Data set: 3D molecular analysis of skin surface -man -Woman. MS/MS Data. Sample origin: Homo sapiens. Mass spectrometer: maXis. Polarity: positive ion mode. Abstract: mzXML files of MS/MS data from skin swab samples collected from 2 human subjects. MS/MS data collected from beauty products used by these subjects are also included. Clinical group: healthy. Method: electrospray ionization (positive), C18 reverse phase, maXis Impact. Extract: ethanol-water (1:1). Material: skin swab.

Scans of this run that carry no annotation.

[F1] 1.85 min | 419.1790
m/z (Th);rel_int
223.097;999
201.862;633
292.021;633
149.030;577
207.110;577
221.083;488
293.182;488
259.075;444
381.122;444
358.212;433
382.207;422
417.148;422
315.076;400
243.884;389
333.197;389
219.137;377
199.036;355
417.248;289

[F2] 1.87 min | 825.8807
m/z (Th);rel_int
763.956;999
677.807;917
716.400;917
712.931;795
644.006;774
695.922;774
628.943;714
772.019;714
789.794;714
255.309;693
351.893;693
718.863;693
635.518;652
734.076;652
689.950;632
738.942;632
653.571;591
741.070;550
581.940;530
821.962;448
533.999;428
569.382;428
663.582;387
639.911;367
822.510;224

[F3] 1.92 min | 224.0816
m/z (Th);rel_int
180.134;999
182.917;850
129.964;760
104.054;686
192.084;671
185.980;626
97.974;611
161.104;582
204.925;328
153.164;283
207.101;283

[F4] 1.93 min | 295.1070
m/z (Th);rel_int
166.089;999
160.137;620
293.247;585
120.084;449
136.078;339
257.267;334
161.134;260
140.152;238
235.064;229
167.098;224
205.098;220
278.099;207
255.007;202
279.111;202
293.152;202
118.915;194
142.120;194
209.077;189
177.012;185
132.105;180
188.089;180
251.236;176
136.904;163
162.142;158
277.139;158
82.113;154
135.005;154
222.931;154

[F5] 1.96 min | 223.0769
m/z (Th);rel_int
141.960;999
174.077;523
179.063;523
144.993;513
128.956;504
221.081;495
163.093;486
120.990;467
180.112;448
148.079;429
204.071;420
133.006;411
130.066;401
207.102;392
163.045;364
182.982;364
183.925;355
158.005;336
221.027;336
156.966;308
150.926;205
104.957;187
207.050;159

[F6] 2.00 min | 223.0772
m/z (Th);rel_int
193.073;999
180.126;982
166.982;933
183.133;900
197.993;900
150.062;868
131.000;851
175.029;851
174.086;819
202.004;819
194.947;802
177.009;737
141.961;704
181.051;688
131.082;671
95.051;655
152.965;622
193.051;622
137.963;606
146.996;606
182.979;606
97.970;589
221.086;589
159.092;557
184.182;557
200.975;557
95.973;524
207.142;524

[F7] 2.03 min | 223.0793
m/z (Th);rel_int
180.947;999
201.989;923
161.001;905
111.119;867
130.061;772
152.965;678
175.029;678
204.105;584
155.995;565
167.090;565
182.976;509
177.004;471
205.025;377
143.967;188
174.185;94

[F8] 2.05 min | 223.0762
m/z (Th);rel_int
189.133;999
191.010;840
112.988;768
165.095;753
193.128;753
182.987;695
192.885;666
180.118;652
111.987;637
186.920;579
149.025;550
179.032;536
221.073;536
140.950;492
182.949;391

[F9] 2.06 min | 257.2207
m/z (Th);rel_int
203.997;999
237.222;999
172.926;978
130.079;914
240.141;914
221.193;893
97.033;872
239.152;850
193.012;829
163.073;808
225.150;808
239.093;808
211.107;766
213.980;766
227.008;766
147.980;723
152.883;701
224.204;701
219.214;659
149.139;595
210.050;574
181.011;532
190.059;298

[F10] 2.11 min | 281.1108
m/z (Th);rel_int
224.097;999
131.010;683
133.091;632
223.097;619
236.148;619
259.159;607
135.056;557
265.250;557
240.061;519
253.253;493
279.151;480
266.152;455
219.002;392
225.111;392
215.920;379
174.045;354
218.973;354
264.097;253
218.749;164

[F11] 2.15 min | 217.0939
m/z (Th);rel_int
174.992;999
201.113;944
183.102;922
165.026;823
151.938;571
152.965;527
98.979;439
195.016;439
203.151;406
199.955;395
203.114;384
158.934;373
148.149;362
141.052;351
182.017;296

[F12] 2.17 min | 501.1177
m/z (Th);rel_int
492.407;999
489.981;941
153.986;813
328.067;799
129.076;770
170.966;699
300.155;699
133.979;685
488.775;685
498.161;671
477.885;656
175.113;642
416.179;642
437.197;642
137.065;613
413.260;613
211.140;599
213.093;599
450.099;599
153.132;571
302.210;571
306.164;571
313.200;556
379.109;556
303.125;542
434.670;542
343.105;528
414.143;528

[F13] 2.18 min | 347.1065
m/z (Th);rel_int
185.081;999
125.063;388
170.058;294
110.039;268
153.054;228
154.063;211
186.096;171
142.058;140
139.043;131
244.964;128
310.178;126
187.100;123
153.034;120
193.978;120
171.151;117
257.244;117
345.153;117
126.066;111
257.062;108
118.068;100
199.182;97
184.198;91
203.157;91
280.073;88
319.113;57
123.046;46
186.844;46
194.095;31

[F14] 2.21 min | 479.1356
m/z (Th);rel_int
299.118;999
209.082;749
311.114;671
194.063;657
185.083;599
281.098;578
291.087;485
401.132;442
163.066;435
417.202;414
186.086;407
259.069;400
219.070;385
139.040;378
197.067;378
463.116;378
228.098;371
123.050;364
390.088;364
210.102;350
329.120;342
313.069;335
203.100;328
204.063;321
211.116;321
263.102;321
205.042;314
221.036;314

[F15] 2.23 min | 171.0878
m/z (Th);rel_int
128.992;999
141.063;905
131.010;890
137.095;812
150.013;765
113.149;687
141.101;687
169.040;687
107.053;624
126.037;609
149.015;609
169.051;577
111.014;515
130.896;500
155.086;484
112.939;422
141.141;359
142.094;203
139.054;125

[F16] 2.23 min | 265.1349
m/z (Th);rel_int
221.062;999
205.023;849
257.068;832
261.030;832
98.029;799
96.053;782
258.147;782
100.993;766
133.052;732
238.119;732
132.105;716
263.100;716
216.983;682
224.908;682
168.077;666
131.087;633
205.121;633
159.085;616
223.097;616
139.075;599
247.130;566
156.082;549
188.974;449
175.076;283

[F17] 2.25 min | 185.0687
m/z (Th);rel_int
154.070;999
153.055;942
98.967;684
91.054;640
167.981;617
141.125;595
170.046;583
165.988;550
141.097;539
141.963;516
95.014;482
183.100;482
99.043;471
127.071;471
140.049;471
183.065;460
125.058;415
144.993;325
166.191;280
99.976;146
142.167;112

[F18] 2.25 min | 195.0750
m/z (Th);rel_int
185.063;999
167.147;894
138.028;806
151.972;806
173.122;806
151.036;754
176.160;754
161.064;719
78.968;701
121.036;701
138.068;666
167.041;666
98.955;648
143.042;631
153.093;544
177.001;351

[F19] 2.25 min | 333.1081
m/z (Th);rel_int
167.072;999
137.061;637
315.146;373
283.125;321
252.085;316
128.985;299
183.095;299
187.099;281
267.053;281
123.048;264
168.080;264
288.093;258
326.694;258
269.036;247
128.063;241
130.066;241
261.120;241
142.987;235
107.049;230
257.109;230
122.037;224
147.076;224
153.093;224
185.077;224
140.065;218
333.111;218
177.070;212
291.036;212

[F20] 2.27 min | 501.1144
m/z (Th);rel_int
137.062;999
485.910;609
282.275;508
381.196;500
397.707;483
380.047;474
174.994;457
398.072;457
213.102;440
350.167;432
387.917;432
447.283;432
394.384;423
413.956;423
431.117;415
498.738;415
154.055;406
179.072;406
405.881;406
370.118;398
283.150;390
441.062;390
381.060;381
183.060;372
285.108;372
477.928;372
466.055;364
122.036;356

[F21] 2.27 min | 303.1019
m/z (Th);rel_int
137.061;999
241.092;208
259.069;197
153.071;139
237.094;122
225.093;116
167.894;104
123.844;102
188.920;95
261.062;95
138.064;93
187.977;93
118.001;92
122.039;92
251.060;92
183.076;90
273.133;90
81.088;88
118.085;88
181.071;88
155.039;86
154.082;85
123.041;83
225.117;83
175.008;81
91.863;79
223.097;79
107.051;77

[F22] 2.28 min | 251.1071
m/z (Th);rel_int
207.044;999
116.063;870
191.109;833
207.064;833
233.145;740
221.027;592
205.076;518
223.073;296
233.826;296

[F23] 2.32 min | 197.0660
m/z (Th);rel_int
195.105;999
187.056;470
108.023;444
154.972;444
138.951;435
152.050;435
159.939;418
153.058;401
170.971;393
136.071;376
139.075;367
142.006;367
142.025;367
151.041;367
195.133;367
181.078;341
187.078;316
126.874;307
156.961;299
133.086;273
181.126;248
160.027;111

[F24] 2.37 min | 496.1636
m/z (Th);rel_int
185.084;999
281.102;420
347.137;340
209.081;306
194.061;276
317.126;225
133.048;203
153.053;178
493.240;173
315.097;167
338.816;167
479.221;167
179.073;159
494.169;153
154.065;150
186.080;150
299.119;150
220.072;142
257.135;142
493.153;142
283.146;139
447.186;139
164.025;136
206.126;136
311.111;134
143.111;131
167.083;131
274.311;131

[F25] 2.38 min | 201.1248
m/z (Th);rel_int
168.082;999
131.094;952
113.957;920
132.110;904
199.053;825
181.087;762
199.182;762
187.102;666
135.089;634
155.068;634
141.052;619
182.081;603
127.112;587
155.109;587
182.987;571
156.079;555
171.977;555
157.053;508
173.107;508
199.092;476
139.078;381
118.027;349
117.932;286

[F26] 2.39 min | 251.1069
m/z (Th);rel_int
229.079;999
193.080;651
249.107;606
149.164;584
130.070;561
227.834;561
136.071;550
217.118;550
205.176;516
205.036;494
158.942;483
220.075;483
197.112;471
185.077;449
120.079;415
163.035;370
232.074;292
249.159;281

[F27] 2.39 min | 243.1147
m/z (Th);rel_int
132.107;999
197.129;858
241.110;741
181.126;516
175.068;483
193.123;425
126.104;408
170.054;383
197.042;375
122.036;366
144.120;366
171.060;366
201.190;358
225.126;358
143.108;350
149.098;350
123.081;341
198.132;341
185.104;333
227.128;333
225.150;316
115.060;300
133.111;300
111.033;291
182.129;283
197.078;283
241.141;283
179.067;258

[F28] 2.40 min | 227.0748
m/z (Th);rel_int
209.082;999
225.109;859
186.961;490
191.180;480
149.069;460
177.985;450
193.125;450
223.133;450
225.063;450
111.989;440
167.068;440
121.029;430
158.072;420
192.057;420
125.065;410
97.066;400
125.027;400
211.142;390
169.028;380
110.056;370
167.976;360
185.991;360
166.063;340
207.139;340
137.097;330
168.085;320
177.054;310
183.065;310

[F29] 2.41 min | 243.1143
m/z (Th);rel_int
197.131;999
241.146;559
211.130;391
132.105;366
198.134;361
222.058;287
167.039;282
169.132;282
223.140;267
147.112;262
221.033;262
121.069;252
129.070;237
209.060;237
230.083;232
202.049;228
135.082;223
135.151;223
199.955;223
159.085;218
149.097;213
184.063;213
157.046;208
224.171;208
131.000;203
183.098;203
225.120;203
141.070;198

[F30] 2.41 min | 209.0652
m/z (Th);rel_int
170.028;999
138.014;967
127.101;870
125.000;806
187.135;806
109.108;790
152.043;774
207.104;774
151.117;725
153.107;677
157.185;677
143.018;580
181.091;580
175.108;548
174.051;516
139.915;484
158.969;467
184.969;467
169.116;274

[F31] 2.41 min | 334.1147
m/z (Th);rel_int
271.123;999
205.102;913
188.074;733
299.676;704
181.073;590
314.214;561
329.987;561
244.086;533
215.141;523
118.068;514
229.070;514
316.137;514
239.124;495
237.097;476
142.027;466
160.983;466
233.136;466
137.057;457
235.271;438
282.088;438
287.097;438
324.869;438
187.067;428
317.107;428
332.051;428
268.064;419
201.091;409
242.041;409

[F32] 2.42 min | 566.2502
m/z (Th);rel_int
564.241;999
563.239;733
559.255;712
520.654;638
359.717;606
484.218;595
367.176;584
534.924;574
368.172;563
427.130;553
195.083;542
354.208;531
550.115;521
383.138;510
130.052;500
126.057;489
238.119;478
310.185;478
357.730;478
383.796;478
129.103;468
188.111;468
343.038;468
436.115;468
230.086;457
193.089;436
337.133;436
519.157;436

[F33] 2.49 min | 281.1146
m/z (Th);rel_int
279.118;999
278.908;325
248.251;296
261.059;286
188.996;267
202.088;247
261.217;233
93.071;228
258.192;228
261.191;228
263.092;228
159.095;223
262.131;223
269.072;223
279.168;213
137.141;209
243.052;204
262.070;204
110.073;199
251.132;199
222.037;189
237.103;179
167.077;170
243.136;160
120.085;150
239.235;136
279.045;131
244.117;126

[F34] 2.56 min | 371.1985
m/z (Th);rel_int
133.088;999
186.113;703
268.269;615
281.090;604
242.112;582
241.085;549
325.652;549
327.173;549
356.121;549
144.005;527
219.064;527
221.141;505
215.137;494
353.108;494
213.087;483
177.112;461
199.109;450
228.002;450
308.155;428
369.127;417
213.154;406
114.095;395
123.120;395
254.147;384
283.178;362
328.189;362
189.125;351
229.124;340

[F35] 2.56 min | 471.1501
m/z (Th);rel_int
455.242;999
384.655;693
460.114;653
283.114;604
283.152;544
464.900;515
127.044;495
267.084;495
462.196;495
285.133;485
284.168;475
455.133;475
242.094;465
352.651;455
154.050;445
321.181;445
463.544;435
210.169;425
156.112;406
244.133;406
243.086;396
256.121;396
281.140;396
163.060;386
301.031;386
469.252;386
120.081;376
225.042;376

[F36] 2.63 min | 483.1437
m/z (Th);rel_int
137.060;999
307.143;853
304.098;741
480.264;696
369.097;651
448.226;651
297.120;640
261.899;595
352.050;573
390.945;573
148.115;550
290.076;550
357.090;550
109.056;539
307.041;539
219.984;528
419.159;528
151.105;516
388.886;516
151.036;505
184.923;505
189.103;505
263.111;505
282.081;505
285.104;505
369.185;505
259.101;494
279.108;494

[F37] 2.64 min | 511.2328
m/z (Th);rel_int
468.434;999
508.515;917
394.483;848
344.403;807
314.140;794
323.168;766
505.516;766
508.234;766
316.133;753
168.074;725
304.098;725
408.902;725
283.163;711
464.166;698
396.081;684
281.139;657
357.139;657
507.833;643
232.128;630
453.174;630
212.176;616
265.111;616
305.130;616
335.133;616
197.047;602
347.053;602
406.190;602
427.110;602

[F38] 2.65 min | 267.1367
m/z (Th);rel_int
173.107;999
252.240;923
265.148;908
218.863;862
143.023;772
253.053;772
217.077;757
205.121;741
209.120;711
251.132;696
166.083;681
209.085;681
130.077;666
137.095;666
183.990;666
221.130;651
220.084;635
249.155;635
122.102;621
247.124;621
193.087;605
248.255;605
145.074;590
120.088;469
249.121;439
117.071;378
209.042;378
226.933;333

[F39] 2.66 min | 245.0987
m/z (Th);rel_int
207.141;999
183.111;734
151.119;652
208.160;612
193.124;591
99.053;571
120.081;550
167.111;500
201.133;500
130.061;469
145.000;469
180.121;469
114.930;459
213.797;449
243.191;438
172.058;428
229.103;418
105.069;408
203.060;408
133.010;387
102.066;367
154.975;347
208.140;347
227.056;336
243.095;326
183.130;316
178.939;306
153.100;285

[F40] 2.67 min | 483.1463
m/z (Th);rel_int
137.062;999
315.124;867
481.196;856
481.497;724
316.127;702
283.815;680
481.257;647
389.117;637
333.205;626
270.092;614
141.023;604
194.108;604
123.045;593
147.042;593
247.120;582
436.518;582
142.013;571
279.121;571
419.188;571
409.207;560
267.168;549
260.069;527
325.066;527
265.107;516
358.208;516
242.872;505
238.103;483
318.150;483

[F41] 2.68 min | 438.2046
m/z (Th);rel_int
175.081;999
427.220;983
438.199;922
264.155;799
281.138;799
283.990;753
418.129;722
120.083;692
249.161;692
271.775;692
187.113;676
404.150;661
163.144;645
242.112;645
276.093;599
372.250;599
419.224;599
287.128;538
377.131;538
201.051;476
263.166;476
397.120;476
226.061;461
330.135;461
260.169;446
269.068;446
239.124;415
283.929;400

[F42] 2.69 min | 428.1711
m/z (Th);rel_int
415.267;999
136.090;556
396.977;495
368.195;487
104.113;460
388.988;452
158.077;443
184.076;443
185.071;443
125.000;434
177.117;426
178.064;426
426.139;426
166.057;417
225.105;408
400.888;408
279.131;391
315.072;391
385.260;382
249.139;374
311.195;374
110.068;365
247.146;365
267.175;365
132.085;356
269.098;347
274.123;347
282.141;339

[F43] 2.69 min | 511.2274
m/z (Th);rel_int
265.113;999
498.911;999
509.511;986
442.999;958
256.140;876
435.192;835
479.953;835
313.129;780
453.834;780
457.735;780
506.270;767
275.082;753
266.119;739
252.098;726
221.098;712
504.023;712
353.081;698
501.069;698
509.192;698
267.158;684
251.113;671
283.152;643
301.114;643
325.149;643
170.067;630
255.141;630
297.111;630
352.109;630

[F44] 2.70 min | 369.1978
m/z (Th);rel_int
195.124;999
353.197;876
222.096;861
181.075;814
319.041;814
236.105;784
117.090;768
349.128;768
364.686;707
350.193;692
159.065;676
160.080;676
261.094;676
163.093;661
340.723;645
245.069;630
111.046;599
256.146;584
267.051;584
352.180;584
367.196;584
315.266;569
202.102;553
284.037;538
335.188;523
367.149;476
229.106;461
307.115;461

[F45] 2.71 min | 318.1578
m/z (Th);rel_int
112.033;999
149.062;876
205.101;876
174.008;845
137.062;799
232.107;799
144.081;784
259.050;769
153.090;723
164.078;723
301.090;723
300.096;707
215.093;692
264.126;692
181.049;676
251.129;676
283.068;661
290.008;661
188.075;645
253.126;645
145.098;630
300.261;615
303.148;615
316.179;599
316.225;584
258.902;569
283.162;569
199.131;553

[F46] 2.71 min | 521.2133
m/z (Th);rel_int
211.102;999
271.118;697
307.116;568
334.095;550
251.129;522
153.102;504
484.485;504
519.583;504
267.164;495
407.707;495
155.084;486
251.091;477
431.249;477
495.516;477
419.126;467
397.123;458
477.758;458
504.228;458
513.035;458
518.236;458
249.036;449
253.135;449
470.287;449
227.038;440
240.141;431
343.100;431
387.450;431
225.078;422

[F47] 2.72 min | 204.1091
m/z (Th);rel_int
158.120;999
159.125;170
186.110;161
143.950;133
145.077;112
153.822;110
126.100;104
159.027;98
146.095;90
86.099;88
82.992;86
186.993;80
165.095;76
163.025;69
132.105;65
129.103;61
82.079;57
184.098;55
197.126;53
82.095;49
183.922;45
160.123;43
161.155;29
158.155;22
184.132;22

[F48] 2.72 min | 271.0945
m/z (Th);rel_int
113.064;999
121.095;999
209.051;999
179.070;887
269.088;809
269.137;809
253.151;777
230.035;761
269.114;729
230.947;682
239.133;682
139.050;666
206.060;650
213.113;650
195.102;634
190.977;618
237.094;555
237.131;539
242.072;491
133.068;476
229.160;476
151.075;428
121.047;365
239.069;333
263.063;317
194.069;285
215.163;238
153.043;222

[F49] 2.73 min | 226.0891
m/z (Th);rel_int
209.156;999
163.060;617
111.115;550
113.024;539
119.095;528
208.016;494
99.047;483
127.076;483
208.099;483
209.123;483
123.085;471
137.102;471
165.087;471
209.189;471
168.067;460
207.146;460
131.005;438
109.104;427
151.105;427
224.112;427
126.955;404
185.079;404
110.079;393
153.090;393
210.111;382
151.083;370
171.114;370
126.068;359

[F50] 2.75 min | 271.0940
m/z (Th);rel_int
128.067;999
176.070;904
98.975;856
110.075;745
253.088;745
221.829;714
195.099;697
160.133;666
201.037;650
97.017;634
235.131;618
242.066;618
99.047;587
165.090;587
207.961;587
225.108;571
196.138;491
186.039;444
255.160;412
108.026;270
178.936;270
178.992;270
152.879;190

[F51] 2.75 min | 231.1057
m/z (Th);rel_int
99.047;999
206.029;982
189.059;930
117.079;878
139.075;827
196.102;827
193.989;792
213.081;792
217.106;775
195.102;740
216.131;740
229.190;740
160.948;723
213.131;723
214.093;706
136.050;689
157.083;671
157.100;671
135.031;655
229.108;655
204.162;603
213.043;603
185.117;534
229.214;534
177.025;517
226.080;517
213.107;500
169.087;362
